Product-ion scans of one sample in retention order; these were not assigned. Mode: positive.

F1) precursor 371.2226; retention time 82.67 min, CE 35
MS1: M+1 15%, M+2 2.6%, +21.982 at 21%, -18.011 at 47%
Weak (up to 4%): 231.1662 | Medium (4 to 15%): 149.0974; 191.1576; 203.0928; 205.1434; 221.1960; 253.1977; 271.1830; 273.1661; 297.2244; 325.3019; 354.9872 | Strong (15 to 50%): 165.0544 | Very strong (over 50%): 353.2737

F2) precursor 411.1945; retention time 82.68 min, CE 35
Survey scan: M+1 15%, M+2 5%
Medium (4 to 15%): 160.9499; 175.0228; 258.1154; 260.1299; 261.0351; 327.2659; 351.2462; 365.3187; 367.3352; 368.3213; 382.3488 | Strong (15 to 50%): 257.1799; 392.4617 | Very strong (over 50%): 393.3842

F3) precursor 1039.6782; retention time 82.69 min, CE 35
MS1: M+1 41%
Medium (4 to 15%): 503.4355; 534.4393; 623.3185 | Strong (15 to 50%): 502.4570; 521.4771 | Very strong (over 50%): 520.3655

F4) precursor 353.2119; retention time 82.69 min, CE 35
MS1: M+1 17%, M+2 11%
Medium (4 to 15%): 151.0212; 215.1491; 279.3268; 293.2904 | Strong (15 to 50%): 149.1002; 163.0591; 191.1467; 253.1970; 269.2634; 271.2299; 297.1670 | Very strong (over 50%): 203.1118; 255.1595; 335.2523

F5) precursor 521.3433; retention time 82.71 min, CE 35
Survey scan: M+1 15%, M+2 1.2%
Medium (4 to 15%): 503.4600 | Strong (15 to 50%): 184.0222 | Very strong (over 50%): 502.4269

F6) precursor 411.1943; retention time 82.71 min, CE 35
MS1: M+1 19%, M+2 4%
Medium (4 to 15%): 175.0489; 184.0652; 197.1030; 206.1103; 238.0084; 243.1211; 245.2501; 258.0086; 347.2056; 363.3065; 367.3502; 368.3707 | Strong (15 to 50%): 257.0477 | Very strong (over 50%): 393.3724

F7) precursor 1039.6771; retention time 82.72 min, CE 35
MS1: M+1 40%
Medium (4 to 15%): 503.5048; 534.5784; 623.3584 | Strong (15 to 50%): 502.4062; 521.3539 | Very strong (over 50%): 520.3923

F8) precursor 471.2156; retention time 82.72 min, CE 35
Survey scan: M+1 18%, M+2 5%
Medium (4 to 15%): 233.2937; 244.0682; 273.3188; 291.3447; 339.2372; 371.0907; 397.3821; 406.6635; 446.8568 | Strong (15 to 50%): 217.9216; 425.1550; 430.0256; 453.3552 | Very strong (over 50%): 307.2697

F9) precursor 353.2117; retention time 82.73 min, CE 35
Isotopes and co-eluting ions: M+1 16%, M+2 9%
Medium (4 to 15%): 151.0011; 215.1257; 279.2309; 293.2621 | Strong (15 to 50%): 149.1314; 163.0668; 191.1045; 253.1344; 269.2412; 271.2091; 297.1577 | Very strong (over 50%): 203.1489; 255.1348; 335.2345

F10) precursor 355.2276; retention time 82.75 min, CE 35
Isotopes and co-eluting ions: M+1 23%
Weak (up to 4%): 151.0678; 217.0954; 271.1970; 273.2737; 295.2745 | Medium (4 to 15%): 191.1382; 205.0634; 231.1767; 255.1492; 281.1479; 299.2356 | Very strong (over 50%): 149.0261; 257.1322; 337.2296

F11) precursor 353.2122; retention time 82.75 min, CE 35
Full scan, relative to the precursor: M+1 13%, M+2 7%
Medium (4 to 15%): 151.0930; 293.3083; 334.3521 | Strong (15 to 50%): 148.9566; 163.0241; 191.0135; 215.0988; 253.2573; 269.2396; 271.2298; 297.1511 | Very strong (over 50%): 203.1017; 255.1270; 335.3637

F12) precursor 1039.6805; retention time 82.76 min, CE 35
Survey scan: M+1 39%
Weak (up to 4%): 535.4014; 624.3437 | Medium (4 to 15%): 503.5406; 534.4078; 623.3199 | Strong (15 to 50%): 502.4449; 521.3354 | Very strong (over 50%): 520.4117

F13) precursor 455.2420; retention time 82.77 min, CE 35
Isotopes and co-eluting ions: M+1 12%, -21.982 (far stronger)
Very strong (over 50%): 291.2315

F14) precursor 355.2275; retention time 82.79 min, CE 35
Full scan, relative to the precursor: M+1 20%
Weak (up to 4%): 217.1395; 231.1928; 295.3257; 331.2262 | Medium (4 to 15%): 191.1476; 205.0740; 255.2468; 271.2734; 281.2496; 299.1329; 313.2162 | Very strong (over 50%): 149.0225; 257.1271; 337.2450

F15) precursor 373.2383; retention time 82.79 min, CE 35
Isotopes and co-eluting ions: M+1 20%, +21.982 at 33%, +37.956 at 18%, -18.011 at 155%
Medium (4 to 15%): 149.1714; 151.0699; 189.0839; 191.1493; 207.1754; 235.1577; 259.1489; 290.3226; 299.2706; 317.3035; 327.3612 | Strong (15 to 50%): 337.2851 | Very strong (over 50%): 273.2347; 355.3586

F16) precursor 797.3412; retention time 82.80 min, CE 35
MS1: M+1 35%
Weak (up to 4%): 425.2509; 647.1027 | Medium (4 to 15%): 409.3200; 427.2864 | Very strong (over 50%): 271.0795; 665.3215

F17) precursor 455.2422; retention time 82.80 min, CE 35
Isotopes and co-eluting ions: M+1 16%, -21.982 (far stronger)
Weak (up to 4%): 409.2285 | Very strong (over 50%): 291.2321

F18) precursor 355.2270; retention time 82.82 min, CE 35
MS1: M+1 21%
Weak (up to 4%): 151.0234; 217.0808; 231.1757; 295.3007 | Medium (4 to 15%): 191.1431; 205.1126; 255.1905; 271.1532; 281.2535; 299.2242; 313.1769 | Very strong (over 50%): 149.0256; 257.1204; 337.2067

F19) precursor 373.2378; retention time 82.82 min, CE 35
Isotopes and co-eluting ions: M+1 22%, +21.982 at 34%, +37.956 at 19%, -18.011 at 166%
Weak (up to 4%): 255.0344; 257.2034 | Medium (4 to 15%): 151.0757; 175.0878; 204.0545; 235.1524; 259.2141; 271.1150; 299.2825; 317.2477 | Strong (15 to 50%): 191.1572; 273.1637; 337.3041 | Very strong (over 50%): 355.1489

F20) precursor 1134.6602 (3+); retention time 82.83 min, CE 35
Strong (15 to 50%): 469.1594; 820.0544; 969.8787; 1181.2087; 1408.3820; 1440.9464; 1496.8236; 1506.5424; 1887.4913 | Very strong (over 50%): 958.8499; 1122.9707; 1282.9886; 1459.0031; 1486.2704

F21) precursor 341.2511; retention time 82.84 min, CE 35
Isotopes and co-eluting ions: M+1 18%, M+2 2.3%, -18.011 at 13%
Weak (up to 4%): 121.0407; 149.0935; 161.0259; 175.0424; 209.1068; 233.1484; 305.2117; 309.2809 | Medium (4 to 15%): 134.9981 | Very strong (over 50%): 323.2930

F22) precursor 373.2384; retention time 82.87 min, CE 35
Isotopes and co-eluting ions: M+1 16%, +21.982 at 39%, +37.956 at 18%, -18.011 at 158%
Medium (4 to 15%): 120.9341; 151.0567; 191.1668; 205.0688; 207.1800; 255.2630; 259.2701; 271.2307; 279.1228; 337.3321; 345.3924; 353.7022 | Strong (15 to 50%): 273.2080 | Very strong (over 50%): 355.3123

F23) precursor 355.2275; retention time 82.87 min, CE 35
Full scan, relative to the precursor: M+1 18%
Medium (4 to 15%): 191.0842; 192.1406; 206.1405; 232.2848; 282.2256; 296.3430; 300.2461; 327.3891 | Strong (15 to 50%): 150.0673; 257.1689; 337.2578 | Very strong (over 50%): 148.9652; 258.2226; 338.3162

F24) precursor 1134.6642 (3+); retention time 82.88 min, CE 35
Strong (15 to 50%): 657.1281; 820.4999; 923.2260; 958.5795; 994.3091; 1050.6309; 1122.7939; 1180.7708; 1209.4790; 1364.3215; 1407.9393; 1415.3196 | Very strong (over 50%): 1282.7789; 1458.5236

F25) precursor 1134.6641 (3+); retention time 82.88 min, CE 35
Strong (15 to 50%): 638.8043; 953.9182; 1038.2340; 1117.0881; 1287.7024; 1301.9495; 1364.4880; 1440.7363; 1458.3336; 1505.6246; 1533.0995 | Very strong (over 50%): 933.1814; 1108.2080; 1282.8450

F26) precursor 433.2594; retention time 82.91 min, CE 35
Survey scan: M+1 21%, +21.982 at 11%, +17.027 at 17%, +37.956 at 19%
Weak (up to 4%): 134.9168; 137.1245; 155.0818; 375.2560; 383.4689; 388.1966; 401.3998 | Medium (4 to 15%): 147.0279 | Strong (15 to 50%): 215.2156; 233.1821; 271.1077; 415.1888 | Very strong (over 50%): 251.2639; 269.0460

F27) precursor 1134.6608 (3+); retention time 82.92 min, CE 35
Strong (15 to 50%): 820.2177; 958.7529; 985.2891; 994.3547; 1050.6896; 1051.4480; 1180.9915; 1302.3799; 1415.4126; 1440.5327; 1459.0504 | Very strong (over 50%): 1209.4900; 1282.9618; 1458.3041

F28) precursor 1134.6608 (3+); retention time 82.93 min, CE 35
Strong (15 to 50%): 704.4330; 739.5219; 934.3042; 951.9690; 1088.4396; 1209.3151; 1440.1793; 1565.6393; 1746.2800 | Very strong (over 50%): 923.2288; 1038.0204; 1116.6572; 1283.0009; 1458.6385

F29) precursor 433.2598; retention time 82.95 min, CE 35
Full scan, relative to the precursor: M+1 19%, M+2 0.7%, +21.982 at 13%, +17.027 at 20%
Weak (up to 4%): 146.8102; 225.0925; 273.3138; 387.3312 | Medium (4 to 15%): 195.0989; 359.3078; 403.4227 | Strong (15 to 50%): 215.2524; 233.1921; 271.0797; 311.3569; 415.1308 | Very strong (over 50%): 251.2049; 269.1098

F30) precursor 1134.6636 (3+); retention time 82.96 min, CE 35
Strong (15 to 50%): 1180.7560; 1209.8060; 1302.3640; 1364.4502; 1459.0336 | Very strong (over 50%): 820.4257; 958.7804; 985.4076; 1050.7333; 1209.2037; 1283.0370; 1415.5472; 1440.8920; 1458.4240

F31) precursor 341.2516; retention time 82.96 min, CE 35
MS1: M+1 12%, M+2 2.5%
Weak (up to 4%): 109.0284; 121.0361; 146.9930; 149.0400; 161.0623; 305.2970 | Medium (4 to 15%): 135.0728; 247.1836; 309.1943 | Very strong (over 50%): 323.2356

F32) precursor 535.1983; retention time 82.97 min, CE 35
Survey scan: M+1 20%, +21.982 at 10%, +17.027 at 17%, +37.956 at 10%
Strong (15 to 50%): 227.2714; 309.2826; 313.3348; 341.0922; 357.2075; 362.1981; 369.3858; 425.4517; 485.1810; 494.0623; 497.3736; 517.9850; 526.1528 | Very strong (over 50%): 517.1505

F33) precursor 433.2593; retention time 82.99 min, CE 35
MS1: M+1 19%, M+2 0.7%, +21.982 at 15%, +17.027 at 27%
Weak (up to 4%): 135.1138; 195.1059; 424.2824 | Medium (4 to 15%): 147.0214; 386.4048; 387.6576; 397.2192; 414.6932 | Strong (15 to 50%): 215.2448; 233.1131; 269.0572; 271.1241; 415.3584 | Very strong (over 50%): 251.1939

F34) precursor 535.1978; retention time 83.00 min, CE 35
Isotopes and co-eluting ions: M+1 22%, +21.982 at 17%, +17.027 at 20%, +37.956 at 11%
Medium (4 to 15%): 255.2375; 293.3091; 357.3826; 411.1424; 422.0882; 431.2477 | Strong (15 to 50%): 341.1894; 403.4942; 408.3780; 474.5638; 505.7582; 516.4384 | Very strong (over 50%): 517.1714; 517.7975

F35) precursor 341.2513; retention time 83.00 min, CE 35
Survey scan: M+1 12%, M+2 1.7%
Weak (up to 4%): 120.9175; 146.9831; 149.1149; 161.0635; 305.3406 | Medium (4 to 15%): 135.0637; 247.2801; 309.2244 | Very strong (over 50%): 323.2734

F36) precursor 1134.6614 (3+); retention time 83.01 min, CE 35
Strong (15 to 50%): 820.2688; 923.4875; 958.7686; 994.4475; 1050.7004; 1051.3428; 1181.1361; 1302.4104; 1364.8274; 1415.5350; 1458.3210; 1459.0055 | Very strong (over 50%): 1209.4391; 1282.9623

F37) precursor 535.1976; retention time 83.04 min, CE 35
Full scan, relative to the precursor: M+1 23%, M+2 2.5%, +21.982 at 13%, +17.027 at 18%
Medium (4 to 15%): 152.8480; 190.1410; 285.1349; 306.2817; 317.3631; 357.4301; 469.3087; 490.3233; 491.7592 | Strong (15 to 50%): 313.1603; 341.1903; 517.7597; 521.3613 | Very strong (over 50%): 516.9987

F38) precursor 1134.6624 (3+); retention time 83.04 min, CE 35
Strong (15 to 50%): 820.2875; 994.7418; 1042.4910; 1050.5680; 1051.3052; 1180.8612; 1181.5115; 1282.8105; 1364.6279; 1408.1716 | Very strong (over 50%): 958.9495; 1209.6404; 1283.4421; 1458.8854

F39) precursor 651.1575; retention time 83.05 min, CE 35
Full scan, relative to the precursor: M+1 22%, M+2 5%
Weak (up to 4%): 403.2687; 433.1911; 475.2914; 632.4280; 633.4533 | Medium (4 to 15%): 565.0650 | Very strong (over 50%): 271.1387; 519.1749

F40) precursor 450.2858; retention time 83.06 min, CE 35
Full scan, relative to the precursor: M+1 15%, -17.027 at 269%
Strong (15 to 50%): 267.2062 | Very strong (over 50%): 224.0201; 330.1457; 369.7528; 376.2538; 404.2595; 431.5169

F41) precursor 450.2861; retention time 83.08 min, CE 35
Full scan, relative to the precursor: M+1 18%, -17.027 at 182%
Strong (15 to 50%): 235.9762; 252.1000; 280.9353; 291.2872; 311.2268; 320.6942; 349.9318; 370.9689; 387.2225; 400.9803; 419.1229; 441.5119 | Very strong (over 50%): 432.4786; 433.0981

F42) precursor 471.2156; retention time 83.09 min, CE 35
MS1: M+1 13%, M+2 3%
Medium (4 to 15%): 148.9713; 293.3514; 324.9358; 333.1702; 389.7321; 439.3945; 452.5192; 462.4110 | Strong (15 to 50%): 217.9605; 425.0795; 430.0234; 447.9263; 453.2318 | Very strong (over 50%): 307.2469

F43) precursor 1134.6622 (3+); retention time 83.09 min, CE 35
Strong (15 to 50%): 820.2163; 985.2717; 1210.0160; 1302.0430; 1364.3230; 1408.1582; 1415.3892; 1486.7467 | Very strong (over 50%): 994.2764; 1050.9731; 1181.0680; 1209.3230; 1283.2322; 1458.7720

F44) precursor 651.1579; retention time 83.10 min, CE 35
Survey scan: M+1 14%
Weak (up to 4%): 632.8910 | Medium (4 to 15%): 475.0551; 565.0876 | Very strong (over 50%): 271.0591; 519.2296

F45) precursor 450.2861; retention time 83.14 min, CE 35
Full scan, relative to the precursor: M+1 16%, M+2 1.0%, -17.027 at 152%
Strong (15 to 50%): 162.8965; 297.1955; 311.2349; 352.0859; 380.3424; 420.3463; 422.2795; 431.3001; 433.2048 | Very strong (over 50%): 432.2605

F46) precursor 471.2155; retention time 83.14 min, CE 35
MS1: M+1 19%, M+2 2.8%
Weak (up to 4%): 276.1903; 375.3285; 415.1248; 422.4288; 445.2292; 455.9476 | Medium (4 to 15%): 176.8715; 217.9784; 324.7693; 336.7902; 449.9628; 452.8762 | Strong (15 to 50%): 430.1966 | Very strong (over 50%): 307.2518

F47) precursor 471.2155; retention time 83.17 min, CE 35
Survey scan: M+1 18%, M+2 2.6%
Weak (up to 4%): 225.2310; 249.3100; 369.1523; 384.4282; 439.2735 | Medium (4 to 15%): 215.9504; 217.9246; 327.3649; 349.3676; 448.3702; 454.0413 | Strong (15 to 50%): 430.2179; 453.1477 | Very strong (over 50%): 307.2278

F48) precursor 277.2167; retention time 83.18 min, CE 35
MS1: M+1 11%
Strong (15 to 50%): 92.8832; 106.9527; 121.0479; 161.0716; 163.0781; 177.0607; 195.1649; 207.1737; 221.1808; 235.1779; 241.2183 | Very strong (over 50%): 134.9819; 149.1019; 259.3098

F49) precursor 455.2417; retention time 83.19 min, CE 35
Medium (4 to 15%): 393.2524; 437.2532 | Strong (15 to 50%): 291.2770 | Very strong (over 50%): 313.2997; 436.2295

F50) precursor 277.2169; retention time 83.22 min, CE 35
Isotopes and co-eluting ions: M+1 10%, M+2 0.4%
Medium (4 to 15%): 161.1252 | Strong (15 to 50%): 106.8957; 121.0361; 147.0562; 163.0341; 181.0683; 195.1678; 207.1963; 221.1216; 235.2275; 241.1861 | Very strong (over 50%): 134.9872; 149.0448; 259.2522

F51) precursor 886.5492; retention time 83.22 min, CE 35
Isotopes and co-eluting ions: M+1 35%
Strong (15 to 50%): 433.0449; 454.1804; 573.2867; 608.5113; 680.0572; 723.7017; 724.4399; 751.9724; 850.8073; 876.5528 | Very strong (over 50%): 580.3691; 595.7176; 849.9978; 867.5384

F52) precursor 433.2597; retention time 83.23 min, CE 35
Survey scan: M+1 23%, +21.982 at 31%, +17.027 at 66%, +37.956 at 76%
Medium (4 to 15%): 147.0049; 234.2294; 269.1878; 359.0200; 369.9389; 406.3944; 408.7107 | Strong (15 to 50%): 215.2101; 216.1635; 233.2198; 270.1023; 416.3974 | Very strong (over 50%): 251.2205; 252.2684

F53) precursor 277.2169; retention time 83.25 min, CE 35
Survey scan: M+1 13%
Strong (15 to 50%): 92.9178; 107.0375; 121.0261; 161.1751; 163.0771; 195.1701; 207.1644; 221.1140; 231.1793; 235.2184; 241.2460 | Very strong (over 50%): 134.9956; 149.0069; 259.2762

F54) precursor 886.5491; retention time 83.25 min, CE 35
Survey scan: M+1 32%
Strong (15 to 50%): 313.3465; 492.5543; 532.1090; 577.5852; 614.0211; 637.2850; 669.4972; 685.6898; 698.7536; 721.8973; 757.9017; 780.2464; 787.1329 | Very strong (over 50%): 868.4794

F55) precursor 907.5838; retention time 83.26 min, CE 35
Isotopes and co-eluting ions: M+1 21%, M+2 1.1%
Medium (4 to 15%): 355.9791; 393.3959; 448.4012; 497.4333; 514.4227; 731.6697; 784.5227; 802.1984; 829.7731; 888.3561; 889.1173; 889.9462; 907.5961 | Very strong (over 50%): 454.2952

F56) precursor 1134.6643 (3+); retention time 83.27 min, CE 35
Strong (15 to 50%): 356.2068; 1005.8518; 1032.1306; 1067.0930; 1073.3859; 1440.2661; 1463.4657; 1486.4803 | Very strong (over 50%): 1116.3304; 1122.7369; 1161.0024; 1283.1808; 1458.6091

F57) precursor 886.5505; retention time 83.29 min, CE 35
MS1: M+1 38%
Strong (15 to 50%): 322.2961; 574.4437; 667.7205; 726.8046; 744.5206; 752.1786; 824.6882; 847.0741 | Very strong (over 50%): 454.5516; 868.9266

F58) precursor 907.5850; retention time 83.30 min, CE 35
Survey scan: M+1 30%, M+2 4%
Medium (4 to 15%): 514.5266; 582.8990; 781.3639; 811.2642; 848.9438; 862.8130; 888.4842; 890.1011 | Strong (15 to 50%): 313.2960; 436.3190; 453.6849; 577.5930; 889.4119 | Very strong (over 50%): 454.3092

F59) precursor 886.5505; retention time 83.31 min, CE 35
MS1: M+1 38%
Very strong (over 50%): 313.3164; 416.4280; 618.2023; 701.4080; 721.7775; 841.5146; 868.7130

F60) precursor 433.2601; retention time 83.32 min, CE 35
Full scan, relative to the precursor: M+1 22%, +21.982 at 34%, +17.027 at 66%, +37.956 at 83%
Weak (up to 4%): 271.9759; 300.6699; 341.3454; 373.3885 | Medium (4 to 15%): 215.2000; 234.2409; 415.0455; 424.8657 | Strong (15 to 50%): 216.1490; 269.0779; 270.1140; 416.0885 | Very strong (over 50%): 251.1732; 252.1521

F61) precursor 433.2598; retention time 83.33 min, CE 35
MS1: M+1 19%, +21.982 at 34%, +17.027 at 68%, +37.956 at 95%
Weak (up to 4%): 135.1219; 168.9060; 271.1039 | Medium (4 to 15%): 146.9437; 151.0210 | Strong (15 to 50%): 215.1477; 233.2376; 269.0732; 415.3372 | Very strong (over 50%): 251.1817

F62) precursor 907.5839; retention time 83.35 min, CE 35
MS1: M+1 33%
Medium (4 to 15%): 313.3842; 418.3415; 428.8339; 515.3266; 576.2856; 730.6185; 757.5646; 762.6701; 845.9556; 863.5458; 876.0516; 887.9457 | Strong (15 to 50%): 435.9670 | Very strong (over 50%): 454.1842

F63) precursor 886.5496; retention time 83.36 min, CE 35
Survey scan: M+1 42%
Strong (15 to 50%): 454.2333; 575.7632; 591.5262; 631.8264; 639.1994; 840.4767; 843.8445 | Very strong (over 50%): 437.3815; 497.4986; 553.2894; 771.4345; 825.1788; 826.3527; 869.1127

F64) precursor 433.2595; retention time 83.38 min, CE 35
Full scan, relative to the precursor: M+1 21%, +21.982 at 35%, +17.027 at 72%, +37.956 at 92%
Weak (up to 4%): 135.0312; 155.0039; 271.1424 | Medium (4 to 15%): 146.9275 | Strong (15 to 50%): 215.2087; 233.1910; 269.0584; 415.2329 | Very strong (over 50%): 251.2598

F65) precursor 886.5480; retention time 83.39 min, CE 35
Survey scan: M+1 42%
Strong (15 to 50%): 355.2112; 403.4551; 591.4855; 619.7925; 637.6032; 685.1736; 725.4582; 808.4285; 840.8361 | Very strong (over 50%): 454.5421; 795.3516; 869.6011

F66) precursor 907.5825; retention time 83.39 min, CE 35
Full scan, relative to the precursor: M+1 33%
Weak (up to 4%): 282.7180; 392.9308; 433.3258; 515.4307; 574.5070; 576.8358; 768.6064; 868.0268 | Medium (4 to 15%): 313.3546; 436.3092; 455.3852; 889.6232; 890.5581 | Very strong (over 50%): 454.2615

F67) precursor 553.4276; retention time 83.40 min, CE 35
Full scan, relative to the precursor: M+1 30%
Medium (4 to 15%): 223.1408; 237.2614; 277.3115; 313.3226; 369.2288; 379.3269; 409.4205; 411.4185; 447.3513; 483.5226; 499.6032 | Strong (15 to 50%): 507.2596 | Very strong (over 50%): 517.5560; 535.5003

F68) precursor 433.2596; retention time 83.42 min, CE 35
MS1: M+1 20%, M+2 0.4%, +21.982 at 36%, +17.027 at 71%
Weak (up to 4%): 165.1459; 396.4305 | Medium (4 to 15%): 146.9895; 215.2040 | Strong (15 to 50%): 233.1423; 269.1876; 415.1383 | Very strong (over 50%): 251.2023

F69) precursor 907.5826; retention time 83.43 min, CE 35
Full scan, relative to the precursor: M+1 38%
Weak (up to 4%): 485.5272; 576.5679; 606.2960; 733.8713; 872.6972; 891.5384 | Medium (4 to 15%): 699.5386; 804.4450; 890.4595 | Strong (15 to 50%): 436.3144; 455.1334 | Very strong (over 50%): 454.3011

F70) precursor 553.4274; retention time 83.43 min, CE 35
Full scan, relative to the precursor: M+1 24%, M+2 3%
Medium (4 to 15%): 187.2094; 227.1178; 351.4045; 355.2885; 369.4173; 383.4000; 405.2405; 447.3668; 465.2520; 483.5273; 499.5735 | Strong (15 to 50%): 507.2789 | Very strong (over 50%): 517.5397; 535.5605

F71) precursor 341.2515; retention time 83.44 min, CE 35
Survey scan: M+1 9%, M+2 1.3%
Weak (up to 4%): 109.0126; 120.9659; 135.0350; 146.9560; 161.0663; 245.1657; 305.2758 | Medium (4 to 15%): 247.1762 | Very strong (over 50%): 323.2676

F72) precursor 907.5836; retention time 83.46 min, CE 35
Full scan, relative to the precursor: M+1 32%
Weak (up to 4%): 864.1451 | Medium (4 to 15%): 313.9370; 436.2780; 455.2366; 510.4871; 613.4880; 755.3530; 768.0991; 787.2172; 818.8217; 861.9750; 891.2139 | Very strong (over 50%): 454.1812

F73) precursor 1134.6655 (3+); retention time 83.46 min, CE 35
Medium (4 to 15%): 469.1920; 657.2238; 985.3625; 1415.6923 | Strong (15 to 50%): 958.6753; 994.1432; 1050.5276; 1051.3655; 1123.2354; 1209.5975; 1364.4945; 1408.4189 | Very strong (over 50%): 1282.9353; 1458.5170

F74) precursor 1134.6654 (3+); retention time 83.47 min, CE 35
Strong (15 to 50%): 595.0763; 971.3784; 985.6128; 1047.3842; 1098.7131; 1116.0146; 1364.4227; 1458.2653 | Very strong (over 50%): 843.4563; 1050.5303; 1088.5060; 1180.9165; 1210.3793; 1440.7850

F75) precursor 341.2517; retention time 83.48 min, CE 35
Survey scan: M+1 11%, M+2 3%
Weak (up to 4%): 109.0639; 135.0175; 161.0919; 231.1699; 305.3040 | Medium (4 to 15%): 121.0063; 247.1890 | Very strong (over 50%): 323.2617

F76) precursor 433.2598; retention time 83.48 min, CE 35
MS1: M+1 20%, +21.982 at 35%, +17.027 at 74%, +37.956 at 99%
Medium (4 to 15%): 135.0914; 146.8910; 216.1420; 233.2622; 269.1830; 270.1613; 308.7099; 337.3282 | Strong (15 to 50%): 215.0541; 234.2083; 252.1592; 415.2658 | Very strong (over 50%): 251.2393; 416.3020

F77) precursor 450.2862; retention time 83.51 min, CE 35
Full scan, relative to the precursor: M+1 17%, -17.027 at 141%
Medium (4 to 15%): 207.0731; 433.2789 | Strong (15 to 50%): 343.7133; 406.4424 | Very strong (over 50%): 432.4335

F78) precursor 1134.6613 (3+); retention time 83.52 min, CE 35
Strong (15 to 50%): 958.7543; 994.0681; 1107.4822; 1122.7976; 1180.8044; 1302.3728; 1364.5468; 1408.0164; 1459.5637; 1486.7385 | Very strong (over 50%): 820.3677; 1050.7728; 1283.0024; 1458.4972

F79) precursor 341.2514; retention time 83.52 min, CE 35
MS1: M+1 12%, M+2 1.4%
Weak (up to 4%): 109.0323; 121.0238; 135.0849; 149.0938; 161.0632; 175.0922; 305.3343 | Medium (4 to 15%): 247.2935 | Very strong (over 50%): 323.2677

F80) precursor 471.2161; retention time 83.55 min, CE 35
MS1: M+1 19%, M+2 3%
Medium (4 to 15%): 218.0108; 272.1182; 347.0388; 393.3229; 411.2613; 415.1533; 425.1979; 428.1471; 448.1223; 453.3935 | Strong (15 to 50%): 430.2079; 452.4043; 461.5594 | Very strong (over 50%): 307.2802

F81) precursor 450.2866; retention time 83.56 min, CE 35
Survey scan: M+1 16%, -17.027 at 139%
Strong (15 to 50%): 198.0543; 216.1321; 293.2755; 378.6544; 387.2549; 396.0833; 404.8425; 408.3103 | Very strong (over 50%): 432.3387

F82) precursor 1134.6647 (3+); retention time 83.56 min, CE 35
Strong (15 to 50%): 374.2964; 820.0950; 1116.6611; 1364.5620; 1449.4774; 1486.0912; 1515.4967 | Very strong (over 50%): 621.4395; 1050.7634; 1120.2047; 1282.8193; 1302.3562; 1440.7802

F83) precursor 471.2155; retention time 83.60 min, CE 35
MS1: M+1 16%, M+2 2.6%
Weak (up to 4%): 411.9769; 457.4356 | Medium (4 to 15%): 247.8132; 287.3181; 295.1799; 313.1100; 347.1931; 396.8527; 425.3392; 452.4641; 453.3763 | Strong (15 to 50%): 217.9828; 430.1493 | Very strong (over 50%): 307.3163

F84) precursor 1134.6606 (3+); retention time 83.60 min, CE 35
Medium (4 to 15%): 469.1321; 985.0305 | Strong (15 to 50%): 958.7354; 994.2271; 1050.7710; 1107.2957; 1180.8575; 1282.9084; 1302.1378; 1364.4402; 1407.8827; 1440.5646 | Very strong (over 50%): 1209.2732; 1458.5253

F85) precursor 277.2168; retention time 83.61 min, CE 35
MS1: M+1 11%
Strong (15 to 50%): 92.9621; 107.0021; 121.0165; 161.2122; 163.1465; 177.1084; 195.1083; 221.1464; 231.1974; 235.2515; 241.2515 | Very strong (over 50%): 135.1095; 149.0640; 259.2388

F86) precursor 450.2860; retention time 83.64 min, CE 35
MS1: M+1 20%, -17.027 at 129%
Medium (4 to 15%): 175.3206; 360.9515 | Strong (15 to 50%): 420.8910 | Very strong (over 50%): 432.2502

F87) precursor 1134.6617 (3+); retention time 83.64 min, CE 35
Strong (15 to 50%): 820.3195; 923.1992; 958.6871; 994.5450; 1181.0697; 1302.7371; 1364.8682; 1415.1512; 1416.0067; 1486.6053 | Very strong (over 50%): 1051.0835; 1209.5818; 1283.1854; 1458.8234

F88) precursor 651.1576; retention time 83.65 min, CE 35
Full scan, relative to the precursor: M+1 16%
Weak (up to 4%): 313.3116; 510.3939; 632.5013 | Medium (4 to 15%): 433.1962; 509.4023; 565.3088 | Very strong (over 50%): 271.1793; 519.2239

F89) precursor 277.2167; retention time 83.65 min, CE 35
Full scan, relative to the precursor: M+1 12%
Strong (15 to 50%): 92.9678; 107.0390; 120.9684; 146.9951; 159.0107; 163.1454; 177.1747; 195.1726; 221.0919; 235.2451; 241.2459 | Very strong (over 50%): 135.0622; 149.0288; 259.1933

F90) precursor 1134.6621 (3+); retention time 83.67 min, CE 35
Strong (15 to 50%): 820.2782; 985.4050; 1122.8228; 1282.6018; 1365.1208; 1408.3241; 1458.1803 | Very strong (over 50%): 958.9445; 994.3566; 1051.0183; 1180.9784; 1209.4996; 1283.3772; 1458.9689

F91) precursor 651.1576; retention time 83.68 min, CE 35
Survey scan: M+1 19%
Weak (up to 4%): 614.7543; 632.3636 | Medium (4 to 15%): 433.1552; 475.2642; 509.4319; 565.2629 | Very strong (over 50%): 271.0940; 519.2467

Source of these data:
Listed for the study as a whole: Petroselinum crispum, blank sample
Instrument: LTQ-FT (Thermo Fisher Scientific)
Sample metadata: cultivar: Paramount; tissue: shoot; organism: Petroselinum crispum; treatment: cultivation shelf grown
Study: LC-MS analysis of parsley
Repository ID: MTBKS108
